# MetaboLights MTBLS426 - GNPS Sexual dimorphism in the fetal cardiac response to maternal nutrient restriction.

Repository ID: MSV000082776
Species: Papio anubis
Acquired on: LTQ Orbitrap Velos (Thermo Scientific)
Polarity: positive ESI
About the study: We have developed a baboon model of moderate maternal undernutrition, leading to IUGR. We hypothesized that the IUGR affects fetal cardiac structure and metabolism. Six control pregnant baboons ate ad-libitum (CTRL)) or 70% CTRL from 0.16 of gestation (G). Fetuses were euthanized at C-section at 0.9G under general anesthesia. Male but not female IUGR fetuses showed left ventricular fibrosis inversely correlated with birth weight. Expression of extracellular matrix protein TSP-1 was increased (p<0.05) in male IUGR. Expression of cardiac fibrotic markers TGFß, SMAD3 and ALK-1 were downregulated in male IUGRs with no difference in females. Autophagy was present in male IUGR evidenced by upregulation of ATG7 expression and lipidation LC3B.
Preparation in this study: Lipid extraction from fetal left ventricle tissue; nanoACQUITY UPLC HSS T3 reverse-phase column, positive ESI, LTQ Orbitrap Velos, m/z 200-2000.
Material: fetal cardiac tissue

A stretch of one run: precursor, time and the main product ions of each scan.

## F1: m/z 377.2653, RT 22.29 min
[mz=133.0840 int=132 | mz=195.2018 int=1000 | mz=247.2120 int=182 | mz=258.7842 int=139 | mz=272.2908 int=154 | mz=319.1804 int=126 | mz=321.2994 int=498 | mz=341.3116 int=208 | mz=345.2790 int=278 | mz=359.3848 int=689]

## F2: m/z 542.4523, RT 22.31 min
[mz=133.0858 int=1000 | mz=134.0892 int=430 | mz=135.0902 int=142 | mz=177.1120 int=242 | mz=178.1153 int=152 | mz=179.1169 int=73 | mz=284.1783 int=45 | mz=327.2011 int=164 | mz=328.2046 int=322 | mz=329.2062 int=338]

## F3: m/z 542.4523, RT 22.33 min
[mz=133.0444 int=37 | mz=327.2526 int=376 | mz=328.2674 int=833 | mz=329.2416 int=949 | mz=524.5566 int=106 | mz=525.5032 int=1000]

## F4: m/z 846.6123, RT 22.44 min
[mz=184.0629 int=30 | mz=283.2578 int=900 | mz=327.2853 int=34 | mz=415.3698 int=54 | mz=785.7913 int=35 | mz=787.6229 int=31 | mz=810.6562 int=57 | mz=828.6735 int=270 | mz=829.6877 int=1000]

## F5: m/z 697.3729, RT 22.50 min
[mz=393.2812 int=373 | mz=556.6580 int=330 | mz=591.2947 int=584 | mz=637.4493 int=596 | mz=638.6179 int=871 | mz=639.5598 int=710 | mz=678.7515 int=428 | mz=679.6494 int=935 | mz=680.6229 int=1000 | mz=688.3945 int=363]

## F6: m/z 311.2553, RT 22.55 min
[mz=123.1621 int=122 | mz=127.1058 int=129 | mz=135.0816 int=180 | mz=137.1057 int=90 | mz=219.2299 int=138 | mz=225.1830 int=89 | mz=233.2121 int=127 | mz=251.1797 int=159 | mz=252.1331 int=171 | mz=293.3305 int=1000]

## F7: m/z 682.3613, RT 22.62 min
[mz=184.0732 int=31 | mz=337.0236 int=150 | mz=393.0863 int=253 | mz=469.1169 int=76 | mz=525.1794 int=486 | mz=526.1835 int=59 | mz=581.2425 int=1000 | mz=582.2457 int=143 | mz=637.3051 int=104]

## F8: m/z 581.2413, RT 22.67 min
[mz=147.1170 int=53 | mz=239.0470 int=60 | mz=295.1097 int=29 | mz=337.0242 int=307 | mz=393.0870 int=454 | mz=469.1180 int=195 | mz=525.1805 int=858 | mz=526.1843 int=77 | mz=581.2435 int=1000]

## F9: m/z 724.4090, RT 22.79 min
[mz=184.0744 int=176 | mz=361.3220 int=264 | mz=364.2797 int=1000 | mz=583.5333 int=207 | mz=637.5116 int=133 | mz=665.5503 int=182 | mz=674.4460 int=157 | mz=706.5976 int=522 | mz=707.4244 int=153 | mz=715.6810 int=118]

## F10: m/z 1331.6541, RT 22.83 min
[mz=645.5235 int=503 | mz=659.5014 int=968 | mz=694.4637 int=432 | mz=868.7043 int=614 | mz=989.6412 int=894 | mz=990.7256 int=718 | mz=1014.3786 int=1000 | mz=1133.7278 int=673 | mz=1206.3845 int=656 | mz=1309.6305 int=667]

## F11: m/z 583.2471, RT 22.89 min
[mz=338.0263 int=22 | mz=339.0282 int=22 | mz=393.0866 int=29 | mz=394.0892 int=62 | mz=395.0907 int=68 | mz=470.1212 int=21 | mz=471.1233 int=42 | mz=526.1831 int=108 | mz=527.1852 int=419 | mz=583.2474 int=1000]

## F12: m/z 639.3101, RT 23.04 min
[mz=338.0272 int=33 | mz=393.0864 int=49 | mz=394.0898 int=85 | mz=395.0916 int=75 | mz=526.1835 int=156 | mz=527.1862 int=290 | mz=582.2462 int=242 | mz=583.2487 int=1000 | mz=639.3120 int=151]

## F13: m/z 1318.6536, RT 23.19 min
[mz=681.7682 int=1000 | mz=682.7264 int=426 | mz=869.9287 int=382 | mz=1017.8681 int=668 | mz=1152.7518 int=246 | mz=1177.2960 int=457 | mz=1194.3772 int=321 | mz=1224.0211 int=272 | mz=1289.5234 int=461 | mz=1300.5168 int=411]

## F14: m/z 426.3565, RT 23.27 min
[mz=241.1005 int=66 | mz=247.3016 int=97 | mz=255.2297 int=113 | mz=265.2445 int=286 | mz=269.2275 int=141 | mz=283.2210 int=173 | mz=297.2199 int=114 | mz=311.2442 int=111 | mz=367.3313 int=1000 | mz=409.3800 int=77]

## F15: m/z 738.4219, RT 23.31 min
[mz=184.0197 int=205 | mz=443.9805 int=81 | mz=597.6380 int=1000 | mz=612.6011 int=90 | mz=614.6007 int=73 | mz=621.6215 int=91 | mz=679.5856 int=156 | mz=702.5586 int=154 | mz=720.5588 int=373 | mz=729.9190 int=113]

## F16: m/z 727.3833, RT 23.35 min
[mz=133.0851 int=72 | mz=141.0538 int=60 | mz=184.0732 int=522 | mz=186.9749 int=45 | mz=369.1821 int=446 | mz=557.2076 int=193 | mz=613.2679 int=862 | mz=669.3313 int=1000 | mz=706.8301 int=43 | mz=727.3923 int=81]

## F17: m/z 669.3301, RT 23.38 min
[mz=181.0261 int=56 | mz=245.0937 int=33 | mz=283.1093 int=60 | mz=313.1199 int=137 | mz=369.1826 int=642 | mz=557.2061 int=351 | mz=613.2683 int=1000 | mz=669.3312 int=731]

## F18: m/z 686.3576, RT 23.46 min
[mz=183.9902 int=381 | mz=283.2564 int=128 | mz=395.3527 int=202 | mz=459.3256 int=919 | mz=545.4836 int=823 | mz=627.4697 int=518 | mz=636.6374 int=164 | mz=643.7071 int=155 | mz=668.4941 int=511 | mz=669.5053 int=1000]

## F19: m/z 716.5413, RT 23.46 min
[mz=133.0858 int=154 | mz=134.0891 int=44 | mz=177.1117 int=38 | mz=184.0730 int=1000 | mz=283.2628 int=615 | mz=284.2663 int=610 | mz=285.2691 int=331 | mz=575.3904 int=36 | mz=615.2737 int=80 | mz=671.3381 int=203]

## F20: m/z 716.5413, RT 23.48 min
[mz=184.0680 int=234 | mz=283.2615 int=260 | mz=284.2179 int=192 | mz=285.2474 int=169 | mz=503.4360 int=118 | mz=575.5707 int=175 | mz=657.5449 int=190 | mz=671.4642 int=497 | mz=698.5099 int=327 | mz=699.6030 int=1000]

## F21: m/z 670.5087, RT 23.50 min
[mz=133.0858 int=102 | mz=283.2628 int=960 | mz=284.2661 int=1000 | mz=370.1860 int=42 | mz=371.1874 int=42 | mz=559.2114 int=45 | mz=615.2753 int=88]

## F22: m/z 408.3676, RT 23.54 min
[mz=117.0904 int=218 | mz=124.9999 int=177 | mz=133.0859 int=673 | mz=170.0926 int=222 | mz=177.1116 int=150 | mz=184.0727 int=613 | mz=195.1222 int=1000 | mz=223.1534 int=376 | mz=326.3015 int=135 | mz=347.3945 int=119]

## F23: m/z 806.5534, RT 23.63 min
[mz=183.9995 int=345 | mz=636.5788 int=52 | mz=650.5327 int=193 | mz=688.7444 int=36 | mz=702.5957 int=412 | mz=747.6004 int=44 | mz=770.6480 int=244 | mz=788.6744 int=1000]

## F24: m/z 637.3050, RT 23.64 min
[mz=184.0732 int=32 | mz=337.0237 int=65 | mz=393.0865 int=155 | mz=469.1171 int=45 | mz=525.1797 int=377 | mz=581.2426 int=1000 | mz=637.3051 int=135]

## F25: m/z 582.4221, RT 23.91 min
[mz=104.1067 int=205 | mz=283.2626 int=323 | mz=337.0229 int=200 | mz=341.3042 int=347 | mz=393.0852 int=245 | mz=394.0887 int=278 | mz=441.3484 int=405 | mz=470.1205 int=202 | mz=525.1782 int=135 | mz=526.1829 int=1000]

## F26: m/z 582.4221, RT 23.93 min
[mz=341.3412 int=231 | mz=439.5131 int=137 | mz=440.4364 int=104 | mz=441.4471 int=655 | mz=482.4396 int=127 | mz=524.5084 int=1000 | mz=525.2828 int=152 | mz=526.2783 int=920 | mz=564.4522 int=460 | mz=565.4979 int=193]

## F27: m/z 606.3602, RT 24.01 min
[mz=184.0649 int=266 | mz=322.0172 int=244 | mz=392.4002 int=88 | mz=465.5089 int=387 | mz=545.6898 int=122 | mz=546.4300 int=762 | mz=547.4432 int=437 | mz=548.4274 int=100 | mz=588.4308 int=1000 | mz=589.5690 int=117]

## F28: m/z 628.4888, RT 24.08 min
[mz=104.1067 int=58 | mz=133.0858 int=131 | mz=184.0730 int=45 | mz=203.0077 int=172 | mz=262.0812 int=361 | mz=283.2628 int=849 | mz=284.2661 int=1000 | mz=285.2690 int=575 | mz=288.0457 int=54 | mz=525.2430 int=88]

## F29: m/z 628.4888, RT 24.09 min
[mz=262.0985 int=70 | mz=283.2820 int=175 | mz=284.2669 int=209 | mz=285.2881 int=146 | mz=390.3877 int=48 | mz=546.5051 int=62 | mz=568.3096 int=112 | mz=569.4133 int=47 | mz=610.7822 int=86 | mz=611.5810 int=1000]

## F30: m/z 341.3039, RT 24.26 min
[mz=81.0026 int=263 | mz=95.1334 int=499 | mz=97.0919 int=410 | mz=109.1168 int=324 | mz=111.1490 int=240 | mz=123.0661 int=228 | mz=137.1005 int=179 | mz=151.1535 int=70 | mz=285.3300 int=1000 | mz=323.3508 int=234]

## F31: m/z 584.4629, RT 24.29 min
[mz=133.0858 int=89 | mz=283.2630 int=846 | mz=284.2662 int=1000 | mz=285.2689 int=793]

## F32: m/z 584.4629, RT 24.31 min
[mz=283.2446 int=106 | mz=284.2496 int=120 | mz=285.2511 int=112 | mz=567.4509 int=1000]

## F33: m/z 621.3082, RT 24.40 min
[mz=184.0230 int=34 | mz=565.3786 int=1000 | mz=566.3507 int=142]

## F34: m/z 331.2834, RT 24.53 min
[mz=98.9842 int=1000 | mz=203.1600 int=282 | mz=228.7878 int=305 | mz=271.2418 int=412 | mz=307.0702 int=458]

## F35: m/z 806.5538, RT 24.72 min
[mz=183.9821 int=477 | mz=636.5791 int=114 | mz=650.6059 int=203 | mz=688.6439 int=153 | mz=702.6885 int=40 | mz=706.6258 int=37 | mz=747.5934 int=64 | mz=770.6277 int=248 | mz=788.6550 int=1000 | mz=789.6205 int=45]

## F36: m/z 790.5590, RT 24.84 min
[mz=183.9555 int=102 | mz=550.3802 int=47 | mz=605.6240 int=374 | mz=649.5507 int=36 | mz=754.6226 int=230 | mz=772.6423 int=1000]

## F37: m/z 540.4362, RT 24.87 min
[mz=107.0488 int=37 | mz=133.0859 int=117 | mz=159.0802 int=85 | mz=160.0833 int=38 | mz=184.0725 int=34 | mz=283.2627 int=785 | mz=284.2661 int=1000 | mz=285.2690 int=958]

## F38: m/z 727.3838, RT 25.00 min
[mz=184.0489 int=726 | mz=425.2699 int=183 | mz=586.4985 int=193 | mz=634.5032 int=185 | mz=667.6021 int=476 | mz=668.4814 int=884 | mz=669.5135 int=324 | mz=677.7358 int=277 | mz=709.6609 int=1000 | mz=716.0301 int=286]

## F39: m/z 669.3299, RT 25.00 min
[mz=181.0259 int=192 | mz=245.0936 int=73 | mz=283.1088 int=112 | mz=283.2622 int=39 | mz=313.1196 int=304 | mz=369.1822 int=1000 | mz=501.1440 int=36 | mz=557.2054 int=550 | mz=613.2675 int=988 | mz=669.3303 int=446]

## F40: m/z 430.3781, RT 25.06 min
[mz=144.1017 int=24 | mz=267.2680 int=15 | mz=268.2711 int=34 | mz=369.2993 int=34 | mz=370.3028 int=275 | mz=371.3057 int=109 | mz=430.3789 int=1000]

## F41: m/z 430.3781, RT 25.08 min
[mz=267.2290 int=47 | mz=268.2527 int=93 | mz=369.3443 int=165 | mz=370.3344 int=1000 | mz=371.3363 int=396]

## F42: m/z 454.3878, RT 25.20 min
[mz=269.1477 int=228 | mz=275.3009 int=154 | mz=283.2345 int=259 | mz=293.2542 int=466 | mz=297.0622 int=292 | mz=311.2070 int=393 | mz=325.3232 int=265 | mz=339.3133 int=169 | mz=395.3406 int=1000 | mz=436.3094 int=166]

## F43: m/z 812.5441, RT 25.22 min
[mz=184.0048 int=269 | mz=627.6753 int=89 | mz=629.6039 int=133 | mz=671.6794 int=60 | mz=752.8049 int=120 | mz=753.6013 int=1000 | mz=754.5704 int=52 | mz=776.6868 int=50 | mz=794.6061 int=501]

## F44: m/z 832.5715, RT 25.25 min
[mz=184.0000 int=219 | mz=592.5297 int=36 | mz=662.5731 int=70 | mz=676.6140 int=92 | mz=691.6340 int=42 | mz=714.6605 int=93 | mz=773.6215 int=113 | mz=796.6880 int=225 | mz=814.6802 int=1000 | mz=815.7461 int=483]

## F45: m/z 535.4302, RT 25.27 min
[mz=104.1066 int=64 | mz=225.1579 int=73 | mz=279.2168 int=578 | mz=295.1974 int=71 | mz=297.2269 int=514 | mz=311.2948 int=56 | mz=315.2377 int=480 | mz=333.2488 int=90 | mz=506.3565 int=54 | mz=535.4363 int=1000]

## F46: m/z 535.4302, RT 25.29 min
[mz=279.1790 int=1000 | mz=280.1902 int=47 | mz=297.2352 int=331 | mz=315.2437 int=48 | mz=394.3495 int=41 | mz=473.4823 int=46 | mz=503.1984 int=49 | mz=517.7081 int=136 | mz=518.8796 int=187 | mz=526.6289 int=169]

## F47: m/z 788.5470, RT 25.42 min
[mz=184.0118 int=381 | mz=419.3420 int=31 | mz=603.6378 int=61 | mz=729.6798 int=60 | mz=752.6138 int=49 | mz=770.6606 int=1000 | mz=771.7070 int=223]

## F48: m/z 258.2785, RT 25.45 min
[mz=90.1218 int=144 | mz=104.0839 int=253 | mz=166.0710 int=126 | mz=176.2017 int=83 | mz=181.0527 int=110 | mz=198.1144 int=252 | mz=216.2564 int=129 | mz=230.2474 int=112 | mz=240.1712 int=1000 | mz=241.1863 int=542]

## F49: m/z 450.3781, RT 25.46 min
[mz=151.0963 int=70 | mz=175.0961 int=141 | mz=184.0717 int=61 | mz=283.2626 int=1000 | mz=391.2813 int=212]

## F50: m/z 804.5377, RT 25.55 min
[mz=183.9940 int=431 | mz=621.6318 int=57 | mz=650.5718 int=47 | mz=663.6201 int=57 | mz=676.5142 int=33 | mz=745.5806 int=187 | mz=768.6301 int=87 | mz=770.6640 int=90 | mz=786.6445 int=1000 | mz=787.6453 int=65]

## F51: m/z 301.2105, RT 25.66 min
[mz=135.0749 int=158 | mz=191.1787 int=129 | mz=227.1261 int=69 | mz=241.1514 int=202 | mz=242.2333 int=107 | mz=245.0600 int=323 | mz=255.2808 int=342 | mz=256.0939 int=123 | mz=283.2640 int=1000 | mz=284.0934 int=69]

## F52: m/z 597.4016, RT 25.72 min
[mz=219.1741 int=1000 | mz=261.1254 int=33 | mz=297.2783 int=140 | mz=298.2817 int=227 | mz=301.2108 int=51 | mz=341.2487 int=44 | mz=359.2578 int=75 | mz=499.3557 int=93]

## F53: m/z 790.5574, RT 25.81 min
[mz=184.0275 int=227 | mz=550.4134 int=89 | mz=605.6718 int=373 | mz=649.6517 int=55 | mz=754.6902 int=178 | mz=771.8778 int=123 | mz=772.6951 int=1000]

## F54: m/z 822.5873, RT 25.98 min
[mz=183.9719 int=252 | mz=650.5422 int=783 | mz=681.6934 int=33 | mz=704.5989 int=1000 | mz=754.6990 int=123 | mz=763.6608 int=119 | mz=772.6514 int=656 | mz=786.6736 int=275 | mz=790.7665 int=374 | mz=804.6652 int=704]

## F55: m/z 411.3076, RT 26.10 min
[mz=217.0950 int=505 | mz=267.2719 int=188 | mz=322.3193 int=221 | mz=351.2917 int=352 | mz=369.3484 int=171 | mz=375.4512 int=161 | mz=392.4788 int=141 | mz=393.4841 int=1000 | mz=394.4745 int=147 | mz=402.1561 int=334]

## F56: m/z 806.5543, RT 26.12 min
[mz=183.9944 int=616 | mz=636.4496 int=118 | mz=665.7390 int=87 | mz=676.6548 int=401 | mz=706.5880 int=211 | mz=746.5144 int=93 | mz=747.6110 int=268 | mz=770.7569 int=160 | mz=788.0489 int=78 | mz=788.6860 int=1000]

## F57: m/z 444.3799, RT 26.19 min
[mz=176.9655 int=271 | mz=282.2362 int=275 | mz=300.2764 int=310 | mz=325.3320 int=306 | mz=386.4479 int=276 | mz=387.4148 int=293 | mz=400.3851 int=237 | mz=426.4290 int=1000 | mz=427.4189 int=983 | mz=429.2014 int=281]

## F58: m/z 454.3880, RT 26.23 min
[mz=255.1715 int=183 | mz=269.1715 int=175 | mz=275.2522 int=199 | mz=283.2690 int=275 | mz=293.3115 int=356 | mz=297.2209 int=249 | mz=311.2509 int=255 | mz=325.3812 int=174 | mz=339.2875 int=224 | mz=395.4665 int=1000]

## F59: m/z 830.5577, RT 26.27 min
[mz=183.9538 int=214 | mz=590.3223 int=52 | mz=647.4630 int=43 | mz=672.6467 int=36 | mz=689.6472 int=89 | mz=771.6107 int=157 | mz=794.6307 int=208 | mz=796.6985 int=46 | mz=812.6254 int=1000 | mz=830.5666 int=76]

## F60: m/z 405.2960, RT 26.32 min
[mz=102.0910 int=80 | mz=123.1165 int=84 | mz=193.1378 int=94 | mz=202.1065 int=63 | mz=302.1985 int=43 | mz=343.1596 int=98 | mz=345.1764 int=596 | mz=346.1787 int=84 | mz=347.1735 int=89 | mz=405.2974 int=1000]
